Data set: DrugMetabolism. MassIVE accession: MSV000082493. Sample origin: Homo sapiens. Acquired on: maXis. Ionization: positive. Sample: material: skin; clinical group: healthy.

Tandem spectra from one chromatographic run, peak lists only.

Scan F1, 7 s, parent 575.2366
strong (>30%): 337.1022 365.1365
medium (5-30%): 233.0702 261.1081 262.1104 338.0954 339.1120 339.6511 365.6624 366.1417 367.1467 389.0707 391.0621 429.0894 487.5489 502.8008 520.7778 572.0349

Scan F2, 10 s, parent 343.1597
strong (>30%): 105.0300 163.0730
medium (5-30%): 77.0313 84.0418 106.0327 150.0968 217.9899 221.1225 221.9783 307.9341 333.8649 343.1549
weak (<5%): 224.1360 268.0564 285.0097 285.0605 319.0695 341.2573

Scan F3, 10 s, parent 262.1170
strong (>30%): 105.0306 116.9611 134.9608 149.0523 164.9196 175.0458 179.0053 203.0998 215.9918 217.0172 221.1509 240.8827 243.1768 253.9127 254.9555

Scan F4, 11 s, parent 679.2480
strong (>30%): 337.1050 365.1372
medium (5-30%): 338.1064 366.1394
weak (<5%): 226.9465 367.1432 445.0161 559.8896

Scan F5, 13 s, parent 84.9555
strong (>30%): 84.9547
weak (<5%): 84.0038 84.9057 84.9861

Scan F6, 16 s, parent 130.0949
strong (>30%): 112.0838 130.0942
medium (5-30%): 84.0399

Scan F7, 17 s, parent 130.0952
strong (>30%): 112.0832 130.0951
medium (5-30%): 84.0405

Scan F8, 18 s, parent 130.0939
strong (>30%): 112.0835 130.0946
medium (5-30%): 84.0401
weak (<5%): 113.0861

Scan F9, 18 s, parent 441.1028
strong (>30%): 123.0528 130.0947 145.0477 163.0587 225.0158 261.0368 325.1181
medium (5-30%): 85.0243 124.0578 127.0365 163.0318 288.0820 305.0624 309.0338 337.1035 348.9971 422.9847 439.1446

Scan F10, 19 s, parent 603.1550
strong (>30%): 163.0579 325.1155
medium (5-30%): 91.0355 145.0462 153.0632 234.9077 261.0505 287.0592 321.0302 335.0286 343.1254 353.0916 364.9696 365.1095 421.1661 423.0972 443.1481 449.0587

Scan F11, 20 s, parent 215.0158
strong (>30%): 215.0152
weak (<5%): 100.9882 113.9665 117.0532 122.0578 133.0293 137.0182 146.0007 146.0168 161.0667 175.0233 178.0535 189.0549 195.0045 196.1158 197.0216 197.0930 209.0372

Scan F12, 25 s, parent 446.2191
strong (>30%): 132.0998
medium (5-30%): 86.0924 149.0596 152.0568

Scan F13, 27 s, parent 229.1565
strong (>30%): 229.1545
medium (5-30%): 184.0608
weak (<5%): 100.0714 105.0238 142.0459 142.0854 149.0527 166.0184 166.0648 167.0676 182.0780 189.0249 190.0512 191.0534 208.0994 209.0614 212.0878 224.9889

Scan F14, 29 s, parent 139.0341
strong (>30%): 139.0350
medium (5-30%): 97.0585 110.9553 111.0047 111.0492 114.9713 116.9701 121.0234 125.0211 127.0271

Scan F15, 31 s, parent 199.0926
strong (>30%): 126.0501 199.0898
medium (5-30%): 86.0497 97.0597 113.0166 135.0403 137.0912 139.0288 146.0525 163.0603 166.0459 173.0102 180.0676 181.0837 182.0789 183.9196 197.0418 197.0803

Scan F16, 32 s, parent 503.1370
strong (>30%): 503.1378
medium (5-30%): 185.0410 189.1246 325.1140 334.0762 341.0845
weak (<5%): 179.0322 223.0626 246.9878 259.9487 297.0293 310.0935 338.9640 369.0718 380.1344 388.0630 397.0221 407.0443

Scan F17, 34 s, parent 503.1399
strong (>30%): 503.1360
medium (5-30%): 85.0213 167.0550 177.0136 179.0198 228.9015 245.0558 286.9653 301.9714 325.0891 341.0887 346.8981
weak (<5%): 163.0778 293.0100 312.0668 345.0776 353.0876 387.0239

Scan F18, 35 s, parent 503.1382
strong (>30%): 503.1390
medium (5-30%): 159.1115 328.9507 341.0913
weak (<5%): 143.0763 146.0528 163.0230 173.0394 185.0802 217.0961 266.0556 283.0817 293.0082 311.0912 340.0561 362.0338 362.9464 416.1251

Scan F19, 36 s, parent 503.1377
strong (>30%): 341.0873 503.1362
medium (5-30%): 120.0784 158.9268 166.0859 189.0771 202.0775 227.0982 229.2019 288.0493 309.0681 317.9404 325.0840 342.0894 381.0360 426.1930 458.9816 470.5697

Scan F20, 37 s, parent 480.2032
strong (>30%): 120.0782 166.0862
medium (5-30%): 145.0510 149.0580 167.0881 217.0015 283.0753 337.0985
weak (<5%): 121.0839 158.0475 219.0638 241.0616 265.0060 340.2328 396.1641 402.9889 478.1107

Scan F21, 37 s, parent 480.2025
strong (>30%): 166.0840
medium (5-30%): 120.0756 196.0592 337.1031

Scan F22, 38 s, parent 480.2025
strong (>30%): 166.0842
medium (5-30%): 120.0778 167.0904 337.1061 338.1064
weak (<5%): 366.1062 477.1614

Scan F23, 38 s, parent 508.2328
strong (>30%): 166.0832 337.1035
medium (5-30%): 105.0291 120.0878 137.0210 163.0723 167.0941 181.0353 227.0639 228.9734 256.0162 280.9048 281.0370 332.9203 336.0645 369.9701 464.2004 506.1233

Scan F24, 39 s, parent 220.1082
strong (>30%): 176.1165
medium (5-30%): 86.0874 136.9199 165.0983 172.9387 176.0725 177.1246 181.9686 185.0801 202.0533 204.0475 214.9296 216.9614
weak (<5%): 136.0357 151.0193 165.0489 173.0574 175.0269

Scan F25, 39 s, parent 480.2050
strong (>30%): 166.0856 337.1050
medium (5-30%): 103.0575 120.0771 133.0489 149.0576 150.0568 167.0871 192.0903 212.0893 237.0583 245.0158 249.0634 286.0645 303.0996 306.8493 338.1019 339.0463

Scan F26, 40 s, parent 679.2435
strong (>30%): 337.1057 365.1355
medium (5-30%): 338.0800 366.1396 496.8726
weak (<5%): 303.0180 314.0111 324.9063 447.2188 537.9564

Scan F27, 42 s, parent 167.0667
strong (>30%): 120.0774 167.0671
medium (5-30%): 121.0829 132.0462 149.0583

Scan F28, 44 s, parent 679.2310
strong (>30%): 337.1034 365.1364 366.1399
medium (5-30%): 163.0789 242.9894 338.1108 339.1074 345.0269 365.1842 367.1407 371.0733 373.4537 400.9338 526.4934 527.1974 541.9775 549.6212 644.7565

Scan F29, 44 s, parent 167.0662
strong (>30%): 167.0644
medium (5-30%): 84.9549 105.0286 120.0799 125.9884 131.0458 145.0644 163.0346
weak (<5%): 83.0463 97.9954 121.0622 131.0021 143.9818 143.9967 151.0207 157.9577 162.0013 165.0890

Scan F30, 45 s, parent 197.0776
strong (>30%): 197.0766
medium (5-30%): 136.9220 150.0236 153.0925 154.9249 161.0818 165.0493 170.0494 172.9764 177.0235 177.9471 179.1040 180.9454 181.0303 187.0641 190.9541

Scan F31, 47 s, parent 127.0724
strong (>30%): 83.0442 127.0729
medium (5-30%): 84.9549 85.0239 109.0287 114.0392
weak (<5%): 81.0298 85.0609 102.9703 109.0569 122.9533

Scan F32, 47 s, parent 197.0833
strong (>30%): 197.0808
medium (5-30%): 96.0373 98.9809 101.0530 107.0415 131.9518 132.0820 143.0818 150.0905 151.0310 152.0829 165.0496 174.9665 176.0134 178.0832 179.0354 190.9707 195.0988

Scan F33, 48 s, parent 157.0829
strong (>30%): 157.0815
medium (5-30%): 85.0244 98.9850 101.0184 117.1388 125.0024 138.0233 139.0376 139.0689 144.9775 145.0094 146.0099
weak (<5%): 97.0269 97.0602 99.0428 126.0218

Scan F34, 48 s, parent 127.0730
strong (>30%): 127.0743
medium (5-30%): 81.0300 81.0638 83.0440 84.0517 85.0272 85.0624 89.9356 109.0595 114.0417

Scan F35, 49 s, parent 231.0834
strong (>30%): 231.0837
medium (5-30%): 94.0577 144.0412 153.0486 164.0299 167.0667 170.0582 172.0952 173.0266 186.9096 195.0259 197.0157 207.0572 215.0898

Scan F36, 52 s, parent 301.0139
strong (>30%): 221.0587 223.0579
medium (5-30%): 89.0199 141.0393 142.9254 157.0813 158.0770 169.0106 169.0460 186.0913 210.0864 221.0277 222.0587 222.0890 245.0004 273.0015 281.1765 288.9803

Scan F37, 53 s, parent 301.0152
strong (>30%): 221.0601
medium (5-30%): 81.0304 127.0782 139.0351 155.1050 157.0813 184.1247 186.0889 202.1120 204.0321 206.0021 222.0588 223.0538 259.0333 262.0346 281.1399 282.0525 301.0175

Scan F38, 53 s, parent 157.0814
strong (>30%): 157.0822
medium (5-30%): 95.0857 98.9815 113.0532 116.0667 125.0018 126.0373 139.0015 142.9909
weak (<5%): 97.0609 111.0060 115.0723

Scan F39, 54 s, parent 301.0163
strong (>30%): 221.0589
medium (5-30%): 151.0390 186.0894 222.0662 223.0577 301.0142
weak (<5%): 157.0812

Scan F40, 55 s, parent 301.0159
strong (>30%): 221.0583
medium (5-30%): 186.0902 222.0623 223.0565
weak (<5%): 185.0784 202.1059

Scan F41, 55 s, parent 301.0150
strong (>30%): 221.0571
medium (5-30%): 185.0793 186.0871 204.0283 222.0562 223.0558 301.0161

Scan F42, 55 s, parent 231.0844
strong (>30%): 215.0947 231.0845
medium (5-30%): 81.0655 105.0309 153.0779 157.9824 159.0516 163.9601 166.0916 169.0454 171.0146 198.1361 205.0367 207.0528 209.0528 215.0219 229.0596

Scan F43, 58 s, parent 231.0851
strong (>30%): 231.0848
medium (5-30%): 98.0567 105.0320 124.0336 128.9631 149.0134 150.0578 165.0041 173.0938 185.0796 188.0629 188.1201 197.0834 203.0033 208.9136 209.0307 218.0746

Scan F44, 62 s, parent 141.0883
strong (>30%): 97.0612 141.0879
medium (5-30%): 81.0655 90.9442 95.0443 95.0819 99.0755 113.0944 113.9693 123.0765 126.0418 131.0428 139.0426
weak (<5%): 115.9954 131.9660

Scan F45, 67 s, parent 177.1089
strong (>30%): 97.0608 141.0886
medium (5-30%): 95.0820 98.0566 112.9918 130.9967 141.0596 141.1277 142.0951 159.1055 164.9841 167.0196
weak (<5%): 97.0276 130.0623 146.0336 172.9399

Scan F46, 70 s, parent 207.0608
strong (>30%): 207.0617
medium (5-30%): 146.0849 163.1199 171.1049
weak (<5%): 95.0830 119.0827 123.0423 126.0592 145.0259 145.0792 147.0421 158.1139 169.9882 188.1142 199.0616 203.0219

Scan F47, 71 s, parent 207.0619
strong (>30%): 207.0620
medium (5-30%): 79.0493 129.0887 153.0669 161.0507 162.9653 163.0428 170.9506 173.0098 178.0414 178.9976 179.9943 188.1322 200.9724 204.0575

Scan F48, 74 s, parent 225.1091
strong (>30%): 206.0776 225.1087
medium (5-30%): 99.0442 104.0084 155.9365 156.9894 160.0554 179.0642 181.0462 182.1213 188.0678 190.2159 200.9652 207.0776 207.1373 209.1494 211.0451 215.0515

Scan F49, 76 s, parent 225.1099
strong (>30%): 225.1083
medium (5-30%): 107.0831 108.9516 120.0784 134.9333 173.1352 181.0822 190.9564 191.1242 200.9771 201.9455 206.0742 209.0614 215.0201

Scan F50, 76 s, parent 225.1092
strong (>30%): 225.1096
medium (5-30%): 87.0399 123.0738 136.9297 140.0751 153.0517 157.0331 159.9639 170.0594 173.0445 179.0647 196.0563 203.0219 203.9773 206.0823 206.1208 209.1519 219.0328

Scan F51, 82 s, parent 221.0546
strong (>30%): 221.0572
medium (5-30%): 105.0296 106.9890 162.0905 170.0719 176.0493 179.0880 185.0813 186.0918 189.0299 196.0570 199.0746 201.0560 204.0596

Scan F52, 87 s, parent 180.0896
strong (>30%): 171.0849 180.0895
medium (5-30%): 105.0318 125.0963 143.1048 151.0709 151.9259 152.0866 162.0760 168.0896 173.0450 177.0290
weak (<5%): 83.0470 137.0587 139.9771 145.0113

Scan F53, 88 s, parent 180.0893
strong (>30%): 171.0847 180.0898
medium (5-30%): 118.0418 137.0490 143.1080 144.0572 160.0859
weak (<5%): 123.0095 135.0577 148.0251 162.0800 164.0646

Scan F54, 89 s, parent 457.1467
strong (>30%): 297.0389 315.0476
medium (5-30%): 125.0934 160.9879 199.0648 217.0727 231.1059 239.0489 239.0830 248.0939 279.0391 299.0206 311.0095 316.0436 317.0379 343.0478 361.1473 457.1408

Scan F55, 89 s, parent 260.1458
strong (>30%): 171.0844 180.0895
medium (5-30%): 125.0940 143.1039 172.0900 173.0769 181.0900 217.0757 218.0820 231.0752
weak (<5%): 132.0986 182.0859 199.0650

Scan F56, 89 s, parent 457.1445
strong (>30%): 297.0356 315.0461
medium (5-30%): 217.0750 297.1353 299.0395 316.0540 333.0502 378.0610
weak (<5%): 156.0979 166.0552 317.0482

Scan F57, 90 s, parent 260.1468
strong (>30%): 171.0844 180.0890
medium (5-30%): 125.0944 132.0991 143.1041 162.0795 182.0836 217.0721
weak (<5%): 180.7872 181.0936 231.0842

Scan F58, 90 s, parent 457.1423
strong (>30%): 297.0391 315.0433
medium (5-30%): 199.0614 217.0723 298.0427 312.9986 316.0522 457.1479
weak (<5%): 205.0769 215.0382 297.1312 297.1539 303.0989 314.0088

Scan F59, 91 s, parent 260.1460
strong (>30%): 171.0847 180.0898
medium (5-30%): 143.1054 217.0741 243.0302
weak (<5%): 201.9921

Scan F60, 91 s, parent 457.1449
strong (>30%): 297.0372 315.0467
medium (5-30%): 166.0560 199.0550 280.0356 298.0501 307.0304 316.0486 317.0414 441.1211 457.1449
weak (<5%): 171.0474 209.0782 255.1153 275.0827 297.2413 300.0748 300.2628
